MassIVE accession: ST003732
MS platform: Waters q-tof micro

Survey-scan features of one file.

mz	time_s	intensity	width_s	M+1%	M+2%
846.698	429	1.4e3	2	-	-
861.636	429	3.0e3	3	41	-
866.718	429	2.1e3	4	61	-
907.748	429	1.7e3	2	-	-
845.666	430	2.6e3	2	47	37
840.711	430	3.2e3	3	-	-
900.754	430	1.3e3	2	-	-
994.337	430	3.6e3	2	86	66
995.327	430	3.0e3	2	80	58
915.754	430	2.7e3	5	-	-
863.653	430	1.7e3	2	-	-
959.786	430	1.6e3	4	76	-
868.730	430	1.4e3	4	62	-
195.122	430	1.3e3	8	-	-
889.737	431	2.2e3	2	-	-
841.711	431	2.2e3	2	-	-
913.680	431	1.7e3	2	-	-
847.678	431	1.6e3	1	-	-
158.964	431	1.4e3	8	-	-
888.744	431	3.3e3	3	78	-
958.785	431	1.9e3	2	-	-
887.763	431	1.4e3	2	-	-
897.695	431	1.4e3	6	-	-
892.756	431	2.5e3	2	63	-
547.471	432	2.6e3	3	-	-
783.642	432	1.9e3	4	-	-
939.697	432	1.4e3	2	-	-
780.693	432	1.4e3	2	-	-
843.719	432	1.8e3	4	-	-
911.745	432	1.4e3	2	-	-
894.743	432	1.4e3	3	-	-
369.352	433	2.9e3	2	40	-
936.778	433	2.4e3	3	58	-
603.437	433	1.8e3	2	63	-
847.682	433	1.7e3	1	-	-
331.191	433	1.5e3	2	-	-
790.559	433	1.5e3	3	-	-
727.659	433	1.5e3	1	-	-
799.618	433	1.3e3	3	73	-
781.612	433	1.9e3	3	48	-
109.101	433	1.8e3	3	-	-
191.179	433	1.7e3	3	-	-
441.300	433	1.6e3	3	-	-
818.723	433	1.5e3	3	-	-
327.303	433	1.3e3	2	-	-
918.756	433	3.4e3	4	71	-
177.165	433	2.1e3	4	-	-
163.148	433	2.1e3	4	-	-
773.608	433	1.9e3	2	-	-
467.313	433	1.7e3	2	40	-
509.365	433	1.5e3	1	33	-
844.734	433	1.5e3	3	64	-
713.556	433	1.5e3	3	60	-
395.367	433	1.4e3	1	-	-
251.127	433	1.4e3	2	-	-
845.680	433	1.4e3	2	-	-
778.690	433	3.9e3	5	68	-
575.504	433	3.5e3	9	-	-
149.132	433	2.5e3	4	-	-
1031.822	433	2.4e3	4	-	-
263.128	433	2.2e3	2	-	-
535.378	433	2.0e3	2	33	-
713.544	433	1.8e3	2	-	-
671.500	433	1.7e3	2	-	-
857.738	433	1.5e3	4	-	-
846.693	433	1.5e3	2	-	-
758.634	433	1.4e3	3	-	-
870.741	433	1.3e3	3	-	-
752.678	434	6.5e3	4	51	24
237.112	434	4.0e3	2	-	-
817.712	434	3.4e3	4	48	-
731.617	434	2.2e3	2	45	-
217.195	434	1.8e3	4	-	-
259.244	434	1.8e3	2	-	-
399.252	434	1.7e3	3	42	-
645.486	434	1.5e3	3	-	-
726.661	434	5.0e3	3	52	-
821.678	434	1.8e3	2	-	-
854.676	434	1.6e3	1	-	-
821.663	434	2.6e3	4	64	-
203.179	434	2.0e3	5	-	-
857.728	434	1.4e3	4	-	-
816.709	434	6.5e3	4	-	-
1030.817	434	3.3e3	4	-	-
994.791	434	1.3e3	3	-	-
860.746	434	1.7e3	3	73	-
369.348	435	3.2e3	5	-	-
147.117	435	1.6e3	2	-	-
175.149	435	1.5e3	4	-	-
1156.002	435	6.6e3	2	108	41
664.457	435	3.4e3	9	-	-
589.496	435	3.1e3	3	33	-
1056.833	435	2.5e3	3	-	-
161.133	435	2.1e3	3	-	-
1152.051	435	1.7e3	2	-	-
135.117	435	1.7e3	4	-	-
285.256	435	1.5e3	4	-	-
1151.052	435	1.4e3	2	-	-
159.116	435	1.4e3	2	-	-
585.546	435	1.3e3	2	-	-
680.691	436	6.8e3	2	42	-
703.673	436	1.3e3	2	-	-
1004.804	436	7.5e3	3	67	-
968.769	436	1.6e3	2	85	-
547.469	436	1.7e3	1	-	-
950.754	437	5.0e3	2	-	-
952.769	437	1.3e3	4	-	-
842.723	437	6.7e3	4	65	-
890.748	437	4.4e3	2	63	24
976.768	437	4.1e3	3	61	-
944.770	437	2.5e3	9	69	-
869.741	437	4.3e3	3	-	-
863.662	437	3.9e3	3	-	-
883.750	437	1.9e3	2	-	-
1028.801	437	1.6e3	2	62	-
1002.780	437	1.6e3	3	56	-
873.685	438	5.3e3	2	-	-
847.680	438	3.8e3	3	64	-
909.767	438	2.5e3	4	50	-
951.754	438	2.2e3	5	-	-
985.559	438	1.4e3	2	67	42
970.776	438	1.5e3	4	-	-
790.569	438	1.5e3	3	-	-
864.651	438	1.5e3	3	45	-
891.739	438	1.4e3	1	-	-
186.223	438	1.4e3	8	-	-
868.739	438	6.0e3	9	-	-
864.662	438	2.1e3	2	-	-
918.756	438	2.0e3	4	-	-
547.474	438	1.4e3	3	-	-
978.787	438	2.1e3	4	-	-
708.508	438	1.7e3	3	-	-
884.757	438	1.4e3	3	-	-
816.710	439	6.2e3	2	44	-
894.764	439	3.1e3	2	-	-
722.510	439	1.8e3	21	-	-
896.768	439	1.6e3	1	-	-
821.664	439	3.2e3	3	51	19
838.642	439	2.2e3	2	-	-
890.671	439	2.0e3	8	-	-
979.789	439	1.4e3	2	-	-
1054.820	439	1.4e3	2	59	-
857.734	439	2.5e3	2	48	-
873.692	440	3.1e3	2	-	-
842.716	440	2.4e3	2	-	-
905.766	440	1.6e3	3	-	-
935.775	440	1.5e3	4	-	-
1058.853	440	8.1e3	6	68	25
925.739	440	3.3e3	3	41	18
924.740	440	3.3e3	2	-	-
950.757	440	2.7e3	2	-	-
936.782	440	1.5e3	4	-	-
889.671	441	3.6e3	5	-	-
874.706	441	1.7e3	2	84	-
847.697	441	1.4e3	2	61	-
891.676	441	1.3e3	6	-	-
664.459	441	2.3e3	4	33	-
941.706	441	2.1e3	4	-	-
896.762	441	1.9e3	4	-	-
1018.740	441	1.3e3	4	65	-
1060.869	442	1.4e3	1	-	-
889.664	442	2.3e3	3	-	-
833.726	442	9.8e3	3	42	-
869.740	442	3.0e3	5	-	-
1017.731	442	1.8e3	3	-	-
816.641	442	1.3e3	3	-	-
934.880	442	2.5e3	3	-	-
996.802	442	2.4e3	3	80	-
1001.761	442	1.7e3	2	-	-
862.709	442	1.9e3	2	64	-
773.653	443	4.0e3	3	-	-
976.749	443	2.8e3	4	-	-
946.789	443	1.4e3	2	-	-
820.734	443	6.5e3	6	46	-
992.720	443	2.9e3	3	64	-
1060.855	443	1.8e3	2	-	-
835.732	443	1.4e3	5	-	-
1084.866	443	3.2e3	3	67	35
822.753	443	1.9e3	3	-	-
970.786	443	8.5e3	3	67	39
975.744	443	3.8e3	3	-	-
976.734	443	1.7e3	1	80	-
991.718	444	4.6e3	3	-	-
985.807	444	1.6e3	2	76	-
967.720	444	1.4e3	1	-	-
965.698	444	3.4e3	3	74	-
1011.808	444	1.9e3	3	-	-
467.409	444	1.6e3	2	40	-
761.605	444	9.2e3	3	-	-
949.727	444	3.4e3	2	71	-
763.602	444	1.8e3	2	-	-
1085.866	444	1.7e3	3	-	-
745.632	444	9.9e3	3	49	13
944.773	444	7.5e3	4	72	-
769.704	444	3.8e3	3	29	-
1069.351	444	2.0e3	3	105	68
722.510	444	1.5e3	3	-	-
762.609	445	4.9e3	3	-	-
781.702	445	4.8e3	3	51	15
847.696	445	1.4e3	2	-	-
848.748	445	1.3e3	2	-	-
823.679	445	4.9e3	8	70	-
839.652	445	5.9e3	8	49	-
859.750	445	3.4e3	6	77	25
834.735	445	2.6e3	3	-	-
821.733	445	2.1e3	3	-	-
601.516	445	1.8e3	2	-	-
973.814	445	1.5e3	3	-	-
969.817	446	1.1e4	3	-	-
338.342	446	3.5e3	44	-	-
968.804	446	1.1e4	3	-	-
1020.833	446	2.3e3	3	61	-
549.485	446	1.4e3	2	-	-
883.759	446	1.4e3	4	-	-
994.817	446	2.3e3	4	68	-
790.561	446	1.5e3	14	-	-
1056.840	447	4.7e3	3	-	-
886.761	447	1.9e3	4	49	-
873.764	447	1.6e3	1	-	-
549.491	447	1.6e3	1	-	-
987.809	447	1.3e3	1	-	-
865.669	447	4.3e3	9	-	-
949.801	447	2.5e3	1	-	-
631.464	447	1.7e3	1	-	-
1033.825	447	1.4e3	1	-	-
885.766	447	4.3e3	4	-	-
1057.831	447	1.9e3	2	-	-
856.737	447	1.4e3	3	79	-
941.700	448	9.0e3	6	-	-
845.741	448	6.9e3	11	62	-
882.758	448	2.3e3	3	-	-
925.728	448	7.9e3	7	69	-
961.799	448	7.0e3	5	56	-
912.781	448	2.3e3	7	46	-
902.743	448	1.8e3	2	-	-
866.672	448	3.0e3	9	51	-
942.703	448	5.0e3	6	-	-
601.519	448	3.9e3	6	49	-
915.685	448	1.0e4	3	66	47
899.711	448	8.1e3	3	80	43
924.790	448	2.3e3	4	-	-
886.769	448	2.3e3	2	-	-
1000.821	448	1.3e3	2	-	-
935.783	449	6.6e3	3	73	43
722.509	449	1.8e3	6	-	-
940.815	449	1.4e3	2	62	-
1014.842	449	1.4e3	2	-	-
909.770	449	2.7e3	3	70	-
949.803	449	2.2e3	1	-	-
938.804	449	1.7e3	3	-	-
821.740	449	1.5e3	3	-	-
868.740	449	6.4e3	3	63	-
873.692	449	2.6e3	2	57	-
999.808	449	1.4e3	2	-	-
914.792	449	3.7e3	3	-	-
889.670	449	3.4e3	3	73	-
916.774	449	2.3e3	3	74	-
603.529	449	1.6e3	3	-	-
891.683	449	4.5e3	8	-	-
972.801	450	7.3e3	5	-	-
754.692	450	2.6e3	2	-	-
977.757	450	2.5e3	5	-	-
820.736	450	2.3e3	1	-	-
915.795	450	2.2e3	2	-	-
847.743	450	2.2e3	3	-	-
1013.832	450	2.1e3	4	68	-
902.721	450	1.7e3	3	-	-
908.778	450	1.4e3	3	-	-
917.786	450	1.3e3	3	-	-
911.781	450	3.8e3	6	-	-
973.803	450	6.1e3	5	-	-
993.729	450	3.5e3	3	68	30
943.707	450	2.7e3	8	-	-
873.684	450	1.4e3	1	-	-
987.813	451	4.1e3	3	-	-
721.506	451	3.5e3	10	-	-
708.508	451	1.9e3	9	-	-
953.747	451	1.9e3	5	-	-
846.748	451	2.8e3	2	-	-
967.715	451	8.5e3	3	64	-
978.762	451	2.3e3	5	-	-
974.808	451	3.7e3	4	68	26
1058.851	451	3.7e3	3	67	-
892.684	451	2.8e3	7	48	-
988.814	451	2.7e3	4	48	-
937.799	451	2.6e3	3	-	-
902.727	451	2.4e3	4	-	-
866.691	451	1.7e3	2	-	-
425.400	451	1.4e3	2	-	-
951.742	451	8.1e3	3	67	-
876.712	451	2.9e3	7	41	-
801.639	451	1.9e3	4	-	-
847.709	451	1.6e3	2	-	-
688.602	452	2.1e3	2	50	-
827.653	452	1.6e3	4	-	-
949.798	452	2.8e3	6	-	-
886.764	452	2.1e3	5	27	-
703.622	452	1.6e3	1	-	-
786.665	452	2.4e3	3	41	-
899.707	452	2.0e3	1	-	-
873.764	452	1.9e3	5	-	-
709.524	452	1.8e3	3	53	-
186.222	452	1.4e3	11	-	-
849.696	452	4.7e3	9	70	-
850.690	452	2.3e3	2	-	-
693.553	452	2.1e3	3	53	-
1010.831	452	1.7e3	2	-	-
927.738	452	3.7e3	4	-	-
811.681	452	2.8e3	3	61	-
949.786	452	2.0e3	2	-	-
821.732	452	1.9e3	3	-	-
928.758	452	1.8e3	2	-	-
844.739	453	9.1e3	11	-	-
875.709	453	4.7e3	7	-	-
807.724	453	3.5e3	7	64	-
780.707	453	7.6e3	3	75	-
785.663	453	4.0e3	3	-	-
888.778	453	3.1e3	2	57	-
837.704	453	1.5e3	3	-	-
1032.836	453	6.3e3	2	70	-
754.690	453	3.2e3	2	62	-
899.783	454	1.9e3	4	-	-
924.791	454	3.5e3	3	-	-
703.617	454	1.6e3	2	-	-
759.644	454	1.5e3	2	-	-
964.812	454	1.4e3	1	-	-
326.377	454	1.3e3	17	-	-
1034.850	454	7.8e3	3	68	25
149.024	454	5.0e3	77	-	-
383.350	454	3.2e3	2	23	-
859.759	454	1.7e3	2	-	-
928.732	454	1.5e3	3	-	-
1060.860	454	1.4e3	5	66	-
806.724	454	5.9e3	6	-	-
698.673	454	1.8e3	2	-	-
665.457	454	1.8e3	6	-	-
901.725	454	4.4e3	14	65	-
937.776	454	1.3e3	2	-	-
832.737	455	3.8e3	6	61	-
959.804	455	1.7e3	2	54	-
902.724	455	2.6e3	3	-	-
978.783	455	2.5e3	2	-	-
792.708	455	1.6e3	2	-	-
917.705	455	2.1e3	2	-	-
999.819	455	1.7e3	3	-	-
999.808	455	1.8e3	2	-	-
934.784	455	1.3e3	4	-	-
387.378	456	1.5e3	3	-	-
217.195	457	9.7e3	3	-	-
229.195	457	9.4e3	3	17	-
163.149	457	8.1e3	3	12	-
205.195	457	7.3e3	3	-	-
121.101	457	5.9e3	3	-	-
95.086	457	5.7e3	3	-	-
179.180	457	5.4e3	3	22	-
133.101	457	3.9e3	3	7	-
261.257	457	3.4e3	3	18	-
137.133	457	3.1e3	3	-	-
97.101	457	2.6e3	3	-	-
301.288	457	2.3e3	3	-	-
221.225	457	2.3e3	3	-	-
83.086	457	1.9e3	3	-	-
1176.005	457	1.4e3	4	-	-
314.293	457	1.3e3	3	-	-
93.070	457	1.3e3	4	-	-
247.242	457	9.6e3	3	18	-
109.102	457	7.5e3	3	12	-
369.662	457	5.3e3	2	-	-
165.164	457	5.1e3	3	-	-
245.225	457	4.7e3	3	23	-
151.148	457	3.3e3	3	14	-
369.561	457	2.8e3	1	-	-
191.179	457	2.8e3	3	-	-
737.696	457	2.1e3	2	-	-
569.529	457	2.1e3	3	58	-
241.195	457	1.9e3	3	-	-
231.211	457	1.9e3	3	-	-
273.257	457	8.9e3	3	22	-
123.117	457	5.4e3	3	13	-
201.164	457	4.9e3	3	-	-
386.378	457	4.5e3	3	-	-
875.709	457	4.0e3	3	61	-
111.117	457	3.6e3	3	-	-
207.212	457	3.5e3	2	21	-
81.070	457	3.0e3	3	-	-
107.086	457	2.7e3	3	-	-
271.242	457	2.6e3	3	29	-
125.133	457	1.9e3	3	-	-
244.214	457	5.5e3	3	-	-
193.195	457	5.1e3	3	18	-
313.289	457	4.7e3	3	-	-
285.258	457	3.5e3	3	-	-
607.485	457	3.2e3	3	57	-
187.148	457	1.8e3	2	-	-
159.116	457	1.6e3	3	-	-
69.070	457	1.6e3	3	-	-
1177.005	457	1.4e3	4	60	-
150.136	457	3.0e3	2	-	-
177.164	457	2.9e3	3	-	-
299.274	457	2.6e3	3	-	-
